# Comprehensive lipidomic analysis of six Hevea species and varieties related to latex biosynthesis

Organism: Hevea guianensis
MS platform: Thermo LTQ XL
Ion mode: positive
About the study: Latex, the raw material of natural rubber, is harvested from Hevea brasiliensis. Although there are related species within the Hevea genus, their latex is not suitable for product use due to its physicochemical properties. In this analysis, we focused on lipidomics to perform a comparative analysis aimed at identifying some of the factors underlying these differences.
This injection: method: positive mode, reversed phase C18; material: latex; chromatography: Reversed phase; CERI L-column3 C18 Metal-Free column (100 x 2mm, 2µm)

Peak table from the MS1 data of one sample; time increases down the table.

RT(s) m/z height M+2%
922 829.6 1.3e4 -
922 801.6 9.3e3 -
922 219.2 8.6e3 -
939 653.4 5.7e4 9
939 698.5 1.1e4 -
939 519.4 1.0e4 -
947 610.6 1.5e4 -
952 679.5 6.0e4 13
952 724.5 1.4e4 -
952 545.4 7.7e3 -
964 1226.8 1.5e4 -
964 1254.8 1.0e4 -
981 736.5 1.3e4 -
981 696.5 7.6e3 -
984 1182.8 8.6e3 -
987 1154.7 1.2e4 -
987 810.6 8.1e3 -
990 531.4 7.3e3 -
994 1138.8 2.3e4 -
994 1166.8 1.8e4 -
1001 355.3 6.7e4 -
1005 521.4 3.2e4 -
1005 327.3 3.2e4 -
1009 1208.8 1.5e4 -
1009 1236.8 9.9e3 -
1016 638.6 4.2e4 -
1016 662.5 7.5e3 -
1024 681.5 3.5e4 -
1024 609.3 1.9e4 -
1024 427.3 1.8e4 -
1024 497.4 1.8e4 -
1024 668.6 1.2e4 -
1024 1226.8 8.3e3 -
1033 1210.8 8.3e4 -
1039 1210.8 2.1e5 -
1039 1238.8 1.3e5 -
1039 1231.7 3.5e4 -
1039 1215.8 2.1e4 -
1064 764.6 3.5e4 12
1064 724.6 2.1e4 -
